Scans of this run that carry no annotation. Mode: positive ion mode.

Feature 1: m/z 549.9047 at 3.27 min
91.055/1.00 119.050/0.47 549.911/0.12 538.394/0.07 332.030/0.06 141.916/0.06 137.092/0.05

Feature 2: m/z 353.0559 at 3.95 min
353.056/1.00 271.133/0.17 109.065/0.11 123.081/0.07

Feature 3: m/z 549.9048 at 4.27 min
91.054/1.00 119.049/0.28 549.906/0.10 173.975/0.06

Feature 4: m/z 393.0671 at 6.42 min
393.068/1.00 109.065/0.22 313.143/0.11 270.836/0.04 203.019/0.04 149.121/0.04 131.905/0.04 57.016/0.03

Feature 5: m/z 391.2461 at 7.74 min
391.246/1.00 149.024/0.22 84.874/0.16 84.869/0.11 84.865/0.09 181.001/0.07 130.000/0.07 309.002/0.07 162.095/0.06 242.167/0.06 114.846/0.05 116.927/0.05 280.768/0.05

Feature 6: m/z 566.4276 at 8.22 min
114.092/1.00 142.087/0.80 196.134/0.23 86.097/0.18 84.903/0.11 340.263/0.08 255.172/0.08 453.344/0.07 84.899/0.07 230.022/0.05

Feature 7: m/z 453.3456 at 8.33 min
114.092/1.00 142.087/0.83 86.097/0.30 196.134/0.28 453.346/0.15 255.172/0.15 340.262/0.11 84.937/0.10 84.942/0.08 262.258/0.04 342.077/0.04 84.930/0.04 300.724/0.04 252.790/0.04 295.953/0.04 78.891/0.04

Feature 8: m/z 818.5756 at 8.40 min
114.092/1.00 142.087/0.78 196.134/0.22 453.346/0.18 86.097/0.15 255.171/0.15 340.259/0.14 566.427/0.10 227.176/0.08 91.865/0.03

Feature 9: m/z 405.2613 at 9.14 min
405.262/1.00 144.122/0.12 143.119/0.11 84.081/0.09 85.121/0.06 255.823/0.05 149.060/0.05 85.084/0.04 270.725/0.04 58.913/0.04 68.997/0.04 150.064/0.04 63.906/0.04 101.031/0.04

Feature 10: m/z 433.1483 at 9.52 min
211.127/1.00 223.029/0.18 123.081/0.12 180.085/0.12 187.052/0.06 89.015/0.06 127.031/0.05 159.058/0.03 154.069/0.03 100.022/0.03 365.145/0.03 151.076/0.03 105.010/0.02

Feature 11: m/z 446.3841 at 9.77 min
91.058/1.00 360.030/0.28 167.056/0.27 446.385/0.23 73.047/0.22 114.074/0.16 149.045/0.13 92.057/0.11 168.056/0.11 359.029/0.09 225.043/0.07 58.066/0.07 226.044/0.06 150.045/0.05 92.061/0.05 342.019/0.04 325.987/0.04 93.037/0.03 57.070/0.03 79.021/0.03 343.998/0.03 74.047/0.03 81.001/0.03 60.081/0.03 71.086/0.02 227.022/0.02

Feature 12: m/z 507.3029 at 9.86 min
97.029/1.00 507.304/0.41 195.000/0.23 237.011/0.11 122.979/0.06 104.968/0.06 138.974/0.06 164.989/0.05 69.034/0.05 57.070/0.04 121.971/0.04 71.086/0.02

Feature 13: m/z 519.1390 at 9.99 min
299.062/1.00 167.056/0.57 91.058/0.56 149.045/0.27 73.047/0.19 281.051/0.19 344.977/0.17 283.031/0.16 239.095/0.09 415.037/0.09 225.043/0.09 359.029/0.08 266.999/0.07 114.074/0.06 223.064/0.05 221.085/0.04 190.072/0.03 227.022/0.02

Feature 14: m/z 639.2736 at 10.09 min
503.245/1.00 595.333/0.60 465.228/0.57 421.239/0.56 553.279/0.45 552.274/0.42 535.271/0.41 621.272/0.29 451.211/0.29 607.297/0.26 507.277/0.25 579.266/0.24 407.226/0.22 420.234/0.20 521.260/0.17 508.287/0.14 405.211/0.14 565.243/0.13 523.235/0.12 479.246/0.11 477.272/0.10 537.255/0.10 493.264/0.10 561.250/0.10 81.070/0.09 488.223/0.09 551.266/0.09 422.246/0.08 475.256/0.08 392.201/0.07 287.954/0.07 330.195/0.06 228.134/0.06 54.060/0.05

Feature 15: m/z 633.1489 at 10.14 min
633.152/1.00 91.058/0.68 358.069/0.20 93.054/0.19 73.047/0.15 227.041/0.15 357.068/0.15 359.068/0.12 92.057/0.11 360.066/0.11 302.061/0.10 114.073/0.10 287.009/0.09 301.060/0.09 374.100/0.09 224.065/0.09 225.062/0.08 225.043/0.08 167.055/0.07 223.065/0.07 226.043/0.07 226.063/0.06 361.027/0.05 377.078/0.05 288.010/0.05 92.062/0.05 376.090/0.05 362.027/0.05 373.098/0.05 356.075/0.04 228.043/0.04 286.007/0.04 227.021/0.04 434.091/0.04 300.061/0.04 299.061/0.04

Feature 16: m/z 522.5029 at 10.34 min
522.504/1.00 452.430/0.13 60.045/0.13 107.073/0.05 91.864/0.04 300.289/0.04 145.984/0.04 75.003/0.04

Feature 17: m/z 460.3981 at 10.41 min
460.401/1.00 58.066/0.13 57.071/0.13 99.620/0.07 116.236/0.05 54.267/0.05 71.518/0.05 64.155/0.05 50.149/0.04

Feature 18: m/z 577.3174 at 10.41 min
577.319/1.00 535.271/0.37 435.255/0.13 447.220/0.08 507.274/0.07 434.246/0.05 461.237/0.04 506.225/0.04 491.245/0.03 254.765/0.03 60.086/0.03 82.932/0.02

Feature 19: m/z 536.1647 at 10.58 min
299.062/1.00 167.056/0.40 91.058/0.32 149.045/0.15 281.051/0.14 344.977/0.11 415.037/0.10 283.031/0.09 239.095/0.09 359.030/0.08 73.047/0.06 225.044/0.06 114.074/0.05 503.108/0.04 267.000/0.03 223.064/0.03 322.078/0.03 190.072/0.02

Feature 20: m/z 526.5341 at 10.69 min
526.536/1.00 456.459/0.15 302.076/0.07 112.925/0.07 117.982/0.06 360.881/0.06 78.967/0.06 387.413/0.06

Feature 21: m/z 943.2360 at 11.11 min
91.058/1.00 237.080/0.30 167.056/0.21 238.081/0.20 357.069/0.18 73.047/0.18 93.055/0.18 239.076/0.17 114.073/0.17 301.059/0.16 356.073/0.13 225.044/0.13 287.009/0.12 92.057/0.11 227.042/0.11 361.030/0.11 358.071/0.10 300.066/0.10 299.063/0.09 355.073/0.09 362.030/0.08 360.029/0.08 431.092/0.08 224.065/0.08 223.065/0.08 226.044/0.07 285.010/0.07 286.012/0.07 149.046/0.06 240.079/0.06 371.103/0.06 92.062/0.06 168.057/0.06 359.030/0.06 302.060/0.05 169.053/0.05

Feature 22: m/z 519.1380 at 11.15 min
299.062/1.00 167.056/0.57 91.058/0.53 149.046/0.25 283.032/0.20 344.978/0.15 73.047/0.14 281.052/0.12 225.045/0.11 239.097/0.10 415.040/0.10 114.074/0.10 359.030/0.07 267.001/0.07 221.086/0.04 154.916/0.03 227.024/0.03 59.013/0.03 155.969/0.03 223.921/0.03 212.098/0.03

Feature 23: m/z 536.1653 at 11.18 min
299.062/1.00 167.056/0.54 91.058/0.43 281.051/0.15 149.045/0.14 283.031/0.12 359.029/0.11 344.977/0.10 415.036/0.10 239.096/0.09 225.044/0.07 114.074/0.07 73.047/0.06 267.002/0.04 223.065/0.04 503.108/0.03 91.865/0.03

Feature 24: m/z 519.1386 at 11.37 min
299.063/1.00 91.058/0.46 167.056/0.40 149.046/0.21 344.979/0.15 283.032/0.14 281.053/0.14 73.047/0.11 225.043/0.10 267.001/0.09 415.041/0.08 239.096/0.07 114.073/0.06 157.098/0.05 422.208/0.05 265.015/0.04 269.219/0.04 139.847/0.04 210.862/0.04 59.077/0.03

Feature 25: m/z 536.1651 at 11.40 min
299.063/1.00 167.056/0.51 91.058/0.39 149.045/0.14 281.052/0.13 344.977/0.12 415.038/0.12 283.031/0.12 239.097/0.07 73.048/0.06 225.044/0.06 359.031/0.06 267.001/0.05 221.086/0.05 114.074/0.03 223.064/0.03 190.074/0.02 62.023/0.02

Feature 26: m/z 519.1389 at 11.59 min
299.063/1.00 91.058/0.63 167.056/0.45 344.978/0.20 149.046/0.20 283.032/0.19 281.054/0.17 73.047/0.17 84.938/0.15 84.933/0.11 359.030/0.10 299.093/0.09 84.930/0.08 415.036/0.07 225.044/0.07 239.095/0.06 120.013/0.06 148.952/0.06 305.701/0.06 51.913/0.05 165.174/0.05

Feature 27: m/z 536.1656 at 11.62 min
299.062/1.00 167.056/0.50 91.058/0.46 149.045/0.16 281.052/0.14 344.978/0.13 283.032/0.10 415.040/0.09 84.920/0.09 73.048/0.09 225.045/0.08 359.029/0.06 239.096/0.06 223.065/0.05 84.925/0.04 267.000/0.03 79.948/0.03 301.323/0.03 206.105/0.03 73.044/0.02

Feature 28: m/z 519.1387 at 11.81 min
299.062/1.00 91.058/0.59 167.056/0.52 344.979/0.18 149.045/0.17 283.031/0.15 267.001/0.14 281.052/0.12 73.048/0.12 415.039/0.12 359.028/0.10 225.044/0.08 299.093/0.08 239.096/0.07 296.011/0.06 393.028/0.06 399.455/0.06 123.899/0.06 59.910/0.05 79.043/0.05

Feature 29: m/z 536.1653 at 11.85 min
299.062/1.00 167.055/0.51 91.058/0.47 281.051/0.19 149.045/0.17 344.979/0.14 283.031/0.12 239.097/0.10 225.045/0.10 415.039/0.10 73.047/0.08 267.000/0.05 359.032/0.04 318.396/0.04 223.065/0.04

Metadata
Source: Cyanobacteria
Mass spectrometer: Q Exactive
Preparation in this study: Crude extract and SPE fractions of cyanobacterium; C18 Kinetex 100 x 2.1 mm 1.6 um column; Q Exactive positive mode data-dependent MS2 with varying top-N; 5 uL injection.
Extract: crude extract
Project: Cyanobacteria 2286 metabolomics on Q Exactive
